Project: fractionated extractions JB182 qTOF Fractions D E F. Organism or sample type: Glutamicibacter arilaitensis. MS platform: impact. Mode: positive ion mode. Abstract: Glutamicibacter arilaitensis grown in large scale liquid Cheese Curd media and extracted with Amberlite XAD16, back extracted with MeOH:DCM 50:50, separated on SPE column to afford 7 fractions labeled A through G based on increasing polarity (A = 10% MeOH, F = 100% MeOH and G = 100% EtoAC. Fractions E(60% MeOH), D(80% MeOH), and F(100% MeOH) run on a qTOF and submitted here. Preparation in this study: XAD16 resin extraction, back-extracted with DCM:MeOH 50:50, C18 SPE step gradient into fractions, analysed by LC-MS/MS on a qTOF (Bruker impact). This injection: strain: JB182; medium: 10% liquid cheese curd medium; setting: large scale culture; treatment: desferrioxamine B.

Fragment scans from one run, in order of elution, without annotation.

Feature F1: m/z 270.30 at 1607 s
strong (>30%): 237.01
medium (5-30%): 212.02 213.09 222.13 224.97 232.02 233.16 235.07 237.61 238.01 240.95 251.07 253.07 257.02

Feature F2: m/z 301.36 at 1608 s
strong (>30%): 202.09 240.20 255.09
medium (5-30%): 200.96 204.10 205.08 230.29 242.07 261.24 268.09 281.06 283.18 289.22
weak (<5%): 237.02

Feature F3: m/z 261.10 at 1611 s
strong (>30%): 201.06 218.96 241.06 243.20 244.12
medium (5-30%): 200.04 204.96 213.03 217.02 217.72 231.14 233.17 242.05 260.74

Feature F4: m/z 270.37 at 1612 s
strong (>30%): 237.05
medium (5-30%): 209.01 209.42 223.04 225.05 226.12 233.39 240.07 251.16 253.18
weak (<5%): 227.07 237.98

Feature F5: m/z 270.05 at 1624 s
strong (>30%): 209.09 237.06
medium (5-30%): 209.42 210.06 229.03 233.18 238.07 240.16 250.15 251.15 253.21
weak (<5%): 258.16 268.17

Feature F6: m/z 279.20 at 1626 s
strong (>30%): 201.02 219.01
medium (5-30%): 202.02 221.04 258.08 259.07 261.01
weak (<5%): 243.22 247.05 248.62

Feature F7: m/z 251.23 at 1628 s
strong (>30%): 204.12 231.07
medium (5-30%): 203.03 204.92 208.95 213.08 227.76 232.06 233.21
weak (<5%): 213.86 223.24

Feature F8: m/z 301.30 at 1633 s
strong (>30%): 240.16
medium (5-30%): 201.98 204.10 241.12 247.73 260.15 266.93 274.06 280.95 282.12 299.12 301.00
weak (<5%): 252.94 284.24

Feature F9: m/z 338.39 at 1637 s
strong (>30%): 303.28 321.33
medium (5-30%): 233.08 238.08 240.20 254.06 282.05 303.76 318.06 319.17 321.66 322.24 327.80
weak (<5%): 311.16

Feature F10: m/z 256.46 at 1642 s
strong (>30%): 219.21 237.13
medium (5-30%): 208.04 208.92 211.03 236.25 238.12 239.17 239.45 239.97
weak (<5%): 201.25 204.22 228.35

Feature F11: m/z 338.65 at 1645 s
strong (>30%): 303.23 321.23
medium (5-30%): 212.09 247.20 258.46 282.16 303.53 304.20 319.14 322.36
weak (<5%): 283.33 291.36 319.42 320.04

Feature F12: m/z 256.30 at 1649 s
strong (>30%): 219.15 237.13
medium (5-30%): 209.04 211.13 212.02 220.06 222.62 230.52 238.13 238.86 241.05 244.12
weak (<5%): 208.02 245.22

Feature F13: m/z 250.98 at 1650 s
strong (>30%): 208.22 213.07 214.97 216.87 221.13 231.21 232.10 233.15 234.15
medium (5-30%): 203.12 206.86 223.95 230.56 251.08

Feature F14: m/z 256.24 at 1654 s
strong (>30%): 209.08 236.99 238.14
medium (5-30%): 210.26 212.12 212.93 219.16 222.75 224.92 226.14 237.29 239.34 239.93 253.22

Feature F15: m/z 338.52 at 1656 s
strong (>30%): 321.31
medium (5-30%): 209.08 247.31 296.09 301.23 303.36 304.27 319.30 322.28
weak (<5%): 206.04 212.20 219.24 222.96 280.12

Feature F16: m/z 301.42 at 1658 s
strong (>30%): 202.08 204.07 240.21 241.17 251.07
medium (5-30%): 205.11 218.36 227.02 229.05 253.33 256.22 263.02 281.28 283.07

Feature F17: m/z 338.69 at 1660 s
strong (>30%): 303.27 321.30
medium (5-30%): 205.12 226.17 247.21 255.06 263.22 304.22 319.21 322.14
weak (<5%): 233.12 254.15 281.19

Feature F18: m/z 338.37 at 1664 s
strong (>30%): 321.27
medium (5-30%): 240.24 254.17 265.14 303.24 304.27 319.35 322.20
weak (<5%): 220.68 226.16 241.22 281.95 310.20

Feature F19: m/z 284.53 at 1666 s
strong (>30%): 240.15 247.16 264.15 265.14
medium (5-30%): 201.96 205.16 207.12 224.95 227.12 239.06 249.13 256.18 267.07 281.95

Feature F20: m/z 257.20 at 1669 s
strong (>30%): 201.07 237.23 257.23
medium (5-30%): 200.08 208.42 215.04 219.04 222.64 227.02 238.03 239.32 240.21
weak (<5%): 212.92 214.32

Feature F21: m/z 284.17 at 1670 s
strong (>30%): 265.19 266.18
medium (5-30%): 200.04 200.95 211.04 220.13 222.91 224.23 240.17 241.14 247.07 248.34 263.88 268.86

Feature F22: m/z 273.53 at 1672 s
strong (>30%): 212.70 240.33 257.17 258.22
medium (5-30%): 214.97 226.20 229.20 245.30 252.83 253.34 254.27 255.07 256.02 257.51

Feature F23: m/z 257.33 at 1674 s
strong (>30%): 201.21 237.06 257.34
medium (5-30%): 202.32 203.08 214.40 215.13 218.54 219.13 219.94 238.17 239.26

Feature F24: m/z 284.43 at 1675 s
strong (>30%): 229.02 239.15 240.06 247.17 250.93 265.17 266.13
medium (5-30%): 210.12 219.04 222.31 223.13 241.22 264.21 267.20

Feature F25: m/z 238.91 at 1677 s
strong (>30%): 209.04 219.11 221.07
medium (5-30%): 205.98 209.94 220.12 223.82
weak (<5%): 205.22

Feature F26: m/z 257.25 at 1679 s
strong (>30%): 215.17 219.28 237.15 238.22 257.21
medium (5-30%): 200.11 201.06 213.00 214.06 220.16 223.92 228.96 239.20 240.24

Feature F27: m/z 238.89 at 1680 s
strong (>30%): 209.08 210.19 219.07
medium (5-30%): 201.10 203.02 220.09 221.05
weak (<5%): 207.12

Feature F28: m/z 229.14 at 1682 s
strong (>30%): 210.19 211.05 212.12
medium (5-30%): 202.06 209.08 215.06 227.06

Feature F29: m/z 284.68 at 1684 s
strong (>30%): 229.06 265.13
medium (5-30%): 210.15 211.05 227.05 240.20 247.16 248.24 248.98 249.38 255.12 264.23 266.10 267.06

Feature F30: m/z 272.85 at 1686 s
strong (>30%): 240.20 253.26 255.25 257.19
medium (5-30%): 202.94 212.22 225.12 231.06 234.12 235.02 245.19 254.09 256.29 258.38

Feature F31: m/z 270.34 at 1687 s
strong (>30%): 212.02 220.12 235.08 237.07 250.11 251.12 256.98
medium (5-30%): 205.05 208.95 215.15 216.96 219.23 237.28 239.06

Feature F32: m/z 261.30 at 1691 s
strong (>30%): 217.10 241.03 243.08
medium (5-30%): 201.02 204.14 240.25 242.22 243.75
weak (<5%): 203.24 214.70 233.10 239.05 258.90 260.96

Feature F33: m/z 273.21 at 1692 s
strong (>30%): 204.13 211.07 213.06 231.25 253.07 254.14 255.20
medium (5-30%): 200.11 200.93 202.06 217.32 227.29 241.86 256.16

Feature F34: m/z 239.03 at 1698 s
strong (>30%): 208.99 219.06
medium (5-30%): 201.10 210.14 220.17 221.18
weak (<5%): 202.92 205.44 212.12 220.68

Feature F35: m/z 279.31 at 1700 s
strong (>30%): 219.00
medium (5-30%): 201.01 205.06 219.96 222.11 235.06 258.97
weak (<5%): 207.16 217.05 221.06 257.27 261.16

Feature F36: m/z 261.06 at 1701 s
strong (>30%): 202.99 205.24 215.00 216.97 242.22 243.06
medium (5-30%): 216.05 219.04 221.05 240.13 241.02 244.15
weak (<5%): 215.40

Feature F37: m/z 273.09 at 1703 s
strong (>30%): 209.32 211.09 229.19 253.16 255.18 256.95
medium (5-30%): 201.12 202.16 213.02 216.95 245.14 254.13 255.97 271.28

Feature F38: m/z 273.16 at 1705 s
strong (>30%): 212.05 225.05 255.13
medium (5-30%): 213.15 218.15 229.72 232.14 232.87 241.15 242.12 242.88 253.00 256.16 257.12

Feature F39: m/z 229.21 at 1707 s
strong (>30%): 200.95 209.09 210.98 212.09
medium (5-30%): 209.41 210.31 213.04 218.80

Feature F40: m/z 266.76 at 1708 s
strong (>30%): 247.08 248.14
medium (5-30%): 205.01 211.09 219.10 223.97 228.06
weak (<5%): 206.96 224.97 231.14 256.05 266.70

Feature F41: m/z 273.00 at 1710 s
strong (>30%): 214.92 217.16 224.90 229.75 240.21 243.13 253.16 255.09
medium (5-30%): 211.08 215.96 245.02 254.14 256.18 271.22

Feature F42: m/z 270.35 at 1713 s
strong (>30%): 237.03
medium (5-30%): 202.28 209.05 217.19 223.08 224.12 227.12 231.98 237.86 238.75 240.22 251.12 253.06 257.17

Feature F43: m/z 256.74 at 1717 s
strong (>30%): 201.07 210.96 219.17 237.08 239.01
medium (5-30%): 203.02 209.00 212.88 215.14 220.19 221.96 229.24 237.42 243.96

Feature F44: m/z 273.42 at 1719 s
strong (>30%): 240.21 253.05 255.17
medium (5-30%): 201.08 202.94 213.04 216.99 227.14 231.87 237.16 241.12 243.12 254.20 271.62

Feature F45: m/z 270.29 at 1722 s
strong (>30%): 236.99 251.21
medium (5-30%): 209.04 212.12 223.15 225.02 238.18 250.18 252.12 253.05
weak (<5%): 215.22 233.21 257.35

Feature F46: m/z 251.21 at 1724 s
strong (>30%): 205.18 209.07 223.85 230.99 232.07 233.01
medium (5-30%): 203.10 204.00 206.14 208.12 213.02 214.93 223.13 233.96

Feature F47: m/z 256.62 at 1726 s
strong (>30%): 201.03 219.11 237.10 238.89
medium (5-30%): 208.98 211.12 212.02 214.91 236.14 237.99
weak (<5%): 227.10 235.06 239.90 240.43

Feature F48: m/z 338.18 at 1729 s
strong (>30%): 303.25 321.27 322.33
medium (5-30%): 205.15 206.99 226.12 237.33 251.02 253.94 291.44 297.36 301.35 304.27 319.26

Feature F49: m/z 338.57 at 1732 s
strong (>30%): 303.28 321.29
medium (5-30%): 207.04 212.25 226.27 233.08 240.17 282.17 301.24 304.28 320.34 322.24
weak (<5%): 227.27 321.67

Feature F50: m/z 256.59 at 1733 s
strong (>30%): 219.09 227.06 235.97 237.10 239.22
medium (5-30%): 201.13 204.23 210.02 212.27 214.14 220.25 228.15 237.92 240.21

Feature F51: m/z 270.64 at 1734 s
strong (>30%): 237.08
medium (5-30%): 201.36 208.97 213.14 223.42 229.06 238.05 240.12 250.17 251.11 253.14
weak (<5%): 226.13 241.03 242.18

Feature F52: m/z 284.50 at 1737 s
strong (>30%): 214.16 240.30 247.15 265.13 266.13
medium (5-30%): 202.03 207.09 220.08 227.25 228.12 229.27 248.14 264.30 267.19

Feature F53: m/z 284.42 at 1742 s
strong (>30%): 226.16 229.15 240.15 247.14 265.21
medium (5-30%): 202.92 205.05 209.13 210.47 215.24 220.04 223.37 264.02 266.09

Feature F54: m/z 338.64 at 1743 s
strong (>30%): 303.28 321.32
medium (5-30%): 212.14 226.03 240.15 247.39 254.17 263.32 282.15 283.19 304.00 304.54 321.65 322.31

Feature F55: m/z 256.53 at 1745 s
strong (>30%): 213.17 219.03 235.95 236.94 237.31 238.14
medium (5-30%): 210.12 211.08 212.18 215.04 224.92 227.20 228.07 239.07

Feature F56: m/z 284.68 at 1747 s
strong (>30%): 219.96 247.11 265.24
medium (5-30%): 200.14 208.18 215.10 219.09 229.19 238.96 239.93 248.96 250.96 257.06 267.15

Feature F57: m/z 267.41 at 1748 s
strong (>30%): 249.16
medium (5-30%): 208.17 211.06 223.15 223.83 231.18 239.14 242.52 246.97 247.27 251.23
weak (<5%): 207.02 235.24 238.13

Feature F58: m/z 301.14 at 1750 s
strong (>30%): 204.10 240.16
medium (5-30%): 203.04 204.43 214.76 222.22 241.16 245.19 247.93 255.03 263.20 281.19 282.07 283.25

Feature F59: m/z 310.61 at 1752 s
strong (>30%): 275.28 293.27
medium (5-30%): 205.15 240.17 276.31 294.19
weak (<5%): 219.19 226.13

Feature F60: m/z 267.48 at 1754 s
strong (>30%): 249.16
medium (5-30%): 203.12 208.97 212.13 220.98 223.12 229.02 232.04 250.13
weak (<5%): 247.29 257.17

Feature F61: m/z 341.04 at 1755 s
strong (>30%): 247.24 303.27 304.26 321.25 322.33
medium (5-30%): 218.92 226.33 247.93 263.04 282.97 285.95 305.27 323.29 330.09

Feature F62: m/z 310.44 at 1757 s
strong (>30%): 275.23 293.26
medium (5-30%): 205.23 219.16 226.18 276.20 291.19 293.66 294.33
weak (<5%): 212.22

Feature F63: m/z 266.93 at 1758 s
strong (>30%): 209.14 211.11 247.13 249.00
medium (5-30%): 207.02 207.92 212.07 219.02 221.89 223.16 230.02 231.05 233.02 248.05

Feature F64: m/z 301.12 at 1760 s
strong (>30%): 240.21
medium (5-30%): 201.25 202.04 204.13 207.04 209.17 241.13 245.10 255.18 282.15 283.14 284.31
weak (<5%): 229.08 281.33

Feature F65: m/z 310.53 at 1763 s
strong (>30%): 275.22 293.26 294.26
medium (5-30%): 219.15 221.15 226.25 227.15 237.22 240.18 251.22 275.55 276.34 290.18 291.25

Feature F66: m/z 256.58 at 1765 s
strong (>30%): 237.12 238.13 239.11
medium (5-30%): 206.42 211.13 212.04 214.94 219.26 220.82 226.15 228.12 236.08

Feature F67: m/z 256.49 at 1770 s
strong (>30%): 208.88 214.27 219.14 223.87 237.10 238.93
medium (5-30%): 200.11 210.04 211.13 225.85 227.07 228.04 236.05 238.11

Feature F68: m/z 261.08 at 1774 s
strong (>30%): 241.00 243.21
medium (5-30%): 200.94 202.10 203.30 213.05 216.89 231.02 240.15 242.16 244.01 245.06
weak (<5%): 218.23

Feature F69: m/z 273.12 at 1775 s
strong (>30%): 200.04 212.20 225.22 235.33 242.24 243.17 253.95 255.13
medium (5-30%): 203.14 227.29 230.04 231.94 253.14 259.26

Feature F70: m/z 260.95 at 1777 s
strong (>30%): 213.16 215.01 217.02
medium (5-30%): 201.02 202.12 204.06 205.14 223.02 225.05 240.19 241.25 242.03 243.04 245.13

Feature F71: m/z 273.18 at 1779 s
strong (>30%): 212.28 214.97 217.19 238.76 252.32 255.02 271.04
medium (5-30%): 200.92 204.58 209.32 231.24 240.16 240.92 254.07

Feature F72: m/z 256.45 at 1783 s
strong (>30%): 201.06 219.13 223.06 237.11 239.23 240.16
medium (5-30%): 208.04 209.06 209.39 213.18 229.04 236.02 238.15 241.94

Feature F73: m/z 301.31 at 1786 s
strong (>30%): 200.98 204.14 240.20
medium (5-30%): 202.07 205.18 211.12 241.03 248.82 256.76 271.22 273.27 281.05 282.36 283.16

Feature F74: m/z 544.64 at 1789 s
strong (>30%): 327.19 355.31 411.32 412.30
medium (5-30%): 289.06 299.24 328.16 355.57 356.34 383.09 528.82
weak (<5%): 327.61

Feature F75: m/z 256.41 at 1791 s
strong (>30%): 219.16 235.97 237.30
medium (5-30%): 200.07 200.75 208.94 212.15 212.93 220.92 222.09 237.98 238.87 240.16
weak (<5%): 211.60

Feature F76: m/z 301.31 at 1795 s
strong (>30%): 202.14 204.10 240.13 263.15 281.21
medium (5-30%): 205.13 211.05 225.12 230.98 241.21 244.02 265.10 282.14 283.17

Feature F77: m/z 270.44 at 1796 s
strong (>30%): 237.05 251.13
medium (5-30%): 207.25 209.05 224.20 235.12 238.22 239.02 252.06 253.13 258.92
weak (<5%): 212.09 233.03 250.04

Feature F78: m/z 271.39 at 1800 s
strong (>30%): 237.05 251.17
medium (5-30%): 212.94 223.07 225.04 227.06 232.95 235.06 237.93 239.04 240.27 248.95 253.97 255.04

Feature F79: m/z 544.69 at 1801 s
strong (>30%): 327.24 355.37 411.31 412.41
medium (5-30%): 299.27 356.34 383.27 384.43
weak (<5%): 326.54 328.25 500.42

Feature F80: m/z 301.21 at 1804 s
strong (>30%): 204.10 232.17 240.08 241.15 281.13
medium (5-30%): 200.10 200.92 202.08 238.16 243.36 246.15 253.02 282.19 283.23

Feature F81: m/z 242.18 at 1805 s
strong (>30%): 205.04 223.12
medium (5-30%): 204.16 208.04 221.06 224.14
weak (<5%): 227.00 228.96

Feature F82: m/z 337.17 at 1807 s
strong (>30%): 303.30 319.30 320.26 321.31
medium (5-30%): 217.22 221.25 235.14 247.22 254.30 282.36 296.44 301.29 302.21 318.08

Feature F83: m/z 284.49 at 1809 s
strong (>30%): 212.31 226.30 265.22 267.22
medium (5-30%): 203.26 213.07 218.94 240.16 240.86 247.14 254.30 255.12 266.22
weak (<5%): 227.01

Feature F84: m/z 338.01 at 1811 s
strong (>30%): 303.33 319.23 321.30 322.35
medium (5-30%): 221.17 223.06 226.24 240.21 253.99 262.43 273.38 301.24 302.29 304.17

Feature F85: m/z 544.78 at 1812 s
strong (>30%): 411.25 412.33
medium (5-30%): 299.04 327.28 327.52 328.19 355.26 383.34 410.55
weak (<5%): 336.85 439.59 525.72

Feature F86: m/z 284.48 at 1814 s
strong (>30%): 237.26 247.10 254.10 265.14
medium (5-30%): 201.81 210.82 212.18 221.12 222.14 223.08 240.26 247.96 264.09 267.06

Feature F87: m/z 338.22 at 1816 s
strong (>30%): 303.29 319.21 321.29 322.22
medium (5-30%): 212.09 219.13 221.18 233.17 247.20 254.23 301.30 304.33
weak (<5%): 207.15 240.17

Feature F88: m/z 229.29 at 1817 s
strong (>30%): 210.13 211.10 212.12
medium (5-30%): 200.24 200.58 209.11 213.15
weak (<5%): 226.25

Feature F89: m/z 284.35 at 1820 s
strong (>30%): 240.16 247.18 265.17
medium (5-30%): 203.12 207.08 220.10 221.42 228.15 237.23 238.97 248.33 255.08 264.26 266.06

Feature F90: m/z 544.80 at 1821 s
strong (>30%): 411.28
medium (5-30%): 299.11 327.29 328.17 355.21 382.77 383.24 525.32
weak (<5%): 412.28

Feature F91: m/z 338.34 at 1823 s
strong (>30%): 303.34 321.31
medium (5-30%): 226.14 251.17 265.17 268.06 301.18 304.41 319.23 322.19
weak (<5%): 209.21 266.10 275.26 293.16
